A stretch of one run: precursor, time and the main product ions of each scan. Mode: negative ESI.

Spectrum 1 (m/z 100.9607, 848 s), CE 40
Peak      m/z       intensité
1         100.961   999
2         83.930    87

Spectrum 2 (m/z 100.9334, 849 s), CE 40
Peak      m/z       intensité
1         100.933   999
2         83.931    6

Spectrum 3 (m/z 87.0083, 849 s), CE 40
Peak      m/z       intensité
1         87.008    999
2         80.864    97
3         80.256    107
4         79.320    117
5         74.182    103
6         65.097    125
7         58.086    107
8         55.633    101
9         50.694    107

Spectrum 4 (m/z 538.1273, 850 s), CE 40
Peak      m/z       intensité
1         474.130   277
2         456.279   268
3         439.389   295
4         251.182   256
5         247.879   254
6         237.884   230
7         179.783   276
8         121.928   317
9         99.926    999
10        80.079    233

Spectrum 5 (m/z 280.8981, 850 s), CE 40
Peak      m/z       intensité
1         115.921   884
2         103.597   200
3         100.934   999
4         65.967    242
5         64.577    221
6         62.145    192

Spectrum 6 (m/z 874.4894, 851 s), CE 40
Peak      m/z       intensité
1         823.542   14
2         629.689   14
3         602.486   15
4         483.692   14
5         438.050   15
6         408.465   14
7         347.424   13
8         242.065   12
9         116.929   999
10        99.925    52

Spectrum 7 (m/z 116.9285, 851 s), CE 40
Peak      m/z       intensité
1         116.929   999
2         99.926    337
3         92.081    8

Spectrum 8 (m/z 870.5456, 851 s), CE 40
Peak      m/z       intensité
1         764.759   165
2         570.287   186
3         391.459   183
4         191.213   135
5         185.959   154
6         140.165   139
7         134.016   155
8         119.967   139
9         112.986   999
10        108.027   149
11        62.026    152

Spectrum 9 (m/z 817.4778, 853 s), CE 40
Peak      m/z       intensité
1         638.426   24
2         530.996   25
3         348.677   26
4         280.807   23
5         153.897   27
6         116.929   999
7         99.926    37

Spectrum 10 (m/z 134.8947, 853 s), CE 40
Peak      m/z       intensité
1         134.895   999
2         99.926    67

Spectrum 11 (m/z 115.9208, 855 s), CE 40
Peak      m/z       intensité
1         115.921   13
2         99.926    999
3         97.931    90
4         89.014    11

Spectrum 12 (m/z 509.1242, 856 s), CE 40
Peak      m/z       intensité
1         509.124   357
2         476.992   214
3         465.953   242
4         448.677   247
5         194.906   288
6         179.919   337
7         177.938   306
8         177.904   425
9         176.895   218
10        115.921   285
11        99.926    999
12        93.867    193
13        74.070    190

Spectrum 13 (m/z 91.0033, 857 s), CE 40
Peak      m/z       intensité
1         83.369    613
2         82.727    602
3         70.436    525
4         65.014    999

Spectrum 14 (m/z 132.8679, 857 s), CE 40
Peak      m/z       intensité
1         132.868   999
2         126.005   7
3         97.931    14

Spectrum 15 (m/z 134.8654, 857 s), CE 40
Peak      m/z       intensité
1         134.866   999
2         99.926    311

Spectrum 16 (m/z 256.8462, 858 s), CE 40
Peak      m/z       intensité
1         117.928   18
2         116.929   999
3         99.926    79
4         88.036    11

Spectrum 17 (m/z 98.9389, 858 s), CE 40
Peak      m/z       intensité
1         99.020    26
2         99.009    25
3         98.939    999
4         98.907    71
5         98.025    29
6         97.931    643

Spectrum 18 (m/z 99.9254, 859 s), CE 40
Peak      m/z       intensité
1         99.926    999
2         97.931    68
3         83.931    12

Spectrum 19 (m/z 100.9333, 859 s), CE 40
Peak      m/z       intensité
1         100.933   999
2         83.930    11

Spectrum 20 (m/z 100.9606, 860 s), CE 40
Peak      m/z       intensité
1         100.961   999
2         83.931    83

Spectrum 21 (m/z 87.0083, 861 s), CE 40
Peak      m/z       intensité
1         87.008    999
2         69.985    166
3         68.598    177

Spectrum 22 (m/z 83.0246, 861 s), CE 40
Peak      m/z       intensité
1         83.025    999
2         76.888    10
3         68.001    20
4         66.959    21

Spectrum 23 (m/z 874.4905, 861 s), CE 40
Peak      m/z       intensité
1         216.131   12
2         193.979   14
3         166.192   12
4         116.929   999
5         99.926    74
6         92.080    29
7         79.018    12
8         63.895    13

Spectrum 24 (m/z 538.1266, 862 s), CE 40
Peak      m/z       intensité
1         453.021   271
2         241.292   228
3         118.924   410
4         99.993    231
5         99.926    999
6         92.088    612
7         68.065    223
8         59.951    253

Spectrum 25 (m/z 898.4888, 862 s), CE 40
Peak      m/z       intensité
1         646.207   34
2         414.185   29
3         226.741   28
4         175.183   29
5         117.929   35
6         116.929   999
7         112.986   114

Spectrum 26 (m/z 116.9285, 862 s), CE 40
Peak      m/z       intensité
1         116.929   999
2         100.926   12
3         99.926    340

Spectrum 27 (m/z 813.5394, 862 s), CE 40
Peak      m/z       intensité
1         766.286   270
2         170.111   296
3         112.986   999
4         106.978   241
5         78.959    320

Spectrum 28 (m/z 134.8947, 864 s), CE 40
Peak      m/z       intensité
1         134.895   999
2         99.926    71

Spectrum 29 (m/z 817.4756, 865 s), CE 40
Peak      m/z       intensité
1         504.219   35
2         485.149   34
3         397.893   28
4         352.700   29
5         297.865   27
6         279.232   45
7         234.275   29
8         116.929   999
9         114.934   34

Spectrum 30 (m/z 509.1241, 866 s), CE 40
Peak      m/z       intensité
1         509.125   266
2         495.349   153
3         435.257   158
4         272.011   131
5         252.214   136
6         177.939   196
7         177.903   181
8         139.077   120
9         115.921   208
10        114.141   132
11        100.934   170
12        99.926    999
13        97.937    113

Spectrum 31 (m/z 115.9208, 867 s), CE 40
Peak      m/z       intensité
1         99.926    999
2         97.931    88
3         89.014    10

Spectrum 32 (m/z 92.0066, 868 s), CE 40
Peak      m/z       intensité
1         65.014    999
2         64.006    11
3         50.003    13

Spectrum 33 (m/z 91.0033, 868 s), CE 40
Peak      m/z       intensité
1         84.336    474
2         65.014    999
3         51.762    391
4         51.613    395
5         50.934    403

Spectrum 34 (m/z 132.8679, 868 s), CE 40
Peak      m/z       intensité
1         132.868   999
2         97.931    11
3         92.087    7
4         86.102    6
5         65.014    8
6         53.896    7

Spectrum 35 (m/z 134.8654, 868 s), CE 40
Peak      m/z       intensité
1         134.866   999
2         99.926    297

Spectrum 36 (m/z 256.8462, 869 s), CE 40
Peak      m/z       intensité
1         117.929   12
2         116.929   999
3         99.926    77
4         92.089    21
5         73.083    10

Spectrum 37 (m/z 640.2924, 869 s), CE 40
Peak      m/z       intensité
1         567.161   14
2         327.694   12
3         326.193   13
4         314.105   12
5         312.113   13
6         276.091   13
7         116.929   999
8         113.072   12
9         99.926    52
10        92.082    15

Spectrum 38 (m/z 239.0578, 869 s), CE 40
Peak      m/z       intensité
1         223.029   999
2         207.041   93
3         194.906   84
4         128.103   50
5         116.929   74
6         93.001    114
7         91.022    99
8         74.990    113
9         57.015    51

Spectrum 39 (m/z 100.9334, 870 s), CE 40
Peak      m/z       intensité
1         100.933   999
2         83.930    13

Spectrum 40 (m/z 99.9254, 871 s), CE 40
Peak      m/z       intensité
1         99.926    999
2         97.931    70
3         83.930    9
4         60.924    8

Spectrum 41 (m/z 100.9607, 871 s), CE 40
Peak      m/z       intensité
1         100.961   999
2         83.930    59

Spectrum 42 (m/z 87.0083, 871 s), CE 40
Peak      m/z       intensité
1         87.008    999
2         77.114    136

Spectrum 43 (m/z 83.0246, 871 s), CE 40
Peak      m/z       intensité
1         83.025    999
2         80.013    7
3         68.001    11
4         66.958    12
5         63.898    7

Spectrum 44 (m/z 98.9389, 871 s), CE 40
Peak      m/z       intensité
1         98.939    999
2         78.965    18
3         75.883    15
4         64.084    19
5         61.091    18

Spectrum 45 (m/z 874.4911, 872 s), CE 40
Peak      m/z       intensité
1         702.165   11
2         675.062   12
3         232.174   11
4         116.929   999
5         99.925    52
6         92.081    44

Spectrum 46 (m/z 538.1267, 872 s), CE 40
Peak      m/z       intensité
1         378.300   173
2         203.058   177
3         121.927   190
4         118.925   381
5         99.926    999
6         74.973    150

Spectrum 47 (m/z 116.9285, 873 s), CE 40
Peak      m/z       intensité
1         116.929   999
2         100.926   7
3         99.926    359

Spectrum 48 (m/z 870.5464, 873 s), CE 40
Peak      m/z       intensité
1         824.157   101
2         736.596   105
3         711.396   122
4         329.979   100
5         217.273   118
6         193.861   95
7         124.007   82
8         112.986   999

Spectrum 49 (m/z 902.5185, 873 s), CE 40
Peak      m/z       intensité
1         613.083   41
2         313.206   28
3         117.929   38
4         116.929   999
5         115.921   31
6         99.926    51

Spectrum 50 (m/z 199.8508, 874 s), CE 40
Peak      m/z       intensité
1         199.852   999
2         191.100   51
3         164.836   63
4         99.926    953
5         92.081    254

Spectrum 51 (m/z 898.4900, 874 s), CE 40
Peak      m/z       intensité
1         573.909   27
2         283.064   21
3         116.929   999
4         114.934   31
5         112.986   28
6         99.926    41
7         96.103    20

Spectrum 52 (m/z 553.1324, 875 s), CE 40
Peak      m/z       intensité
1         366.248   196
2         272.598   198
3         211.336   203
4         201.398   169
5         116.929   999
6         112.542   180
7         106.242   174
8         79.443    185

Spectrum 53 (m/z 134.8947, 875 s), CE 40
Peak      m/z       intensité
1         134.895   999
2         99.926    74

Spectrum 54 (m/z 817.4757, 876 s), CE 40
Peak      m/z       intensité
1         774.008   38
2         761.879   35
3         554.254   41
4         279.235   34
5         169.149   28
6         116.929   999
7         99.926    54

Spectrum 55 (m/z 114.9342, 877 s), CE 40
Peak      m/z       intensité
1         114.934   999
2         97.931    337
3         68.995    6

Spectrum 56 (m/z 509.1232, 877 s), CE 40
Peak      m/z       intensité
1         509.124   348
2         381.757   168
3         288.819   179
4         284.269   408
5         283.265   662
6         177.940   236
7         99.926    999
8         83.892    158
9         75.968    165

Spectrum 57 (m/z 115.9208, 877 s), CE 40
Peak      m/z       intensité
1         115.921   11
2         99.926    999
3         97.931    82
4         89.014    17

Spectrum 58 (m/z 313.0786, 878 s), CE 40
Peak      m/z       intensité
1         210.222   85
2         209.930   109
3         104.858   89
4         93.001    414
5         91.022    999
6         77.966    88
7         74.990    486
8         61.961    85
9         56.046    98

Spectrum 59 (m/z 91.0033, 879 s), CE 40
Peak      m/z       intensité
1         65.014    999

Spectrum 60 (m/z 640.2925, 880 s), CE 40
Peak      m/z       intensité
1         117.929   11
2         116.929   999
3         99.926    58

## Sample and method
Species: Canis lupus familiaris
Acquired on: Thermo Q Exactive Orbitrap
Material: serum
Sample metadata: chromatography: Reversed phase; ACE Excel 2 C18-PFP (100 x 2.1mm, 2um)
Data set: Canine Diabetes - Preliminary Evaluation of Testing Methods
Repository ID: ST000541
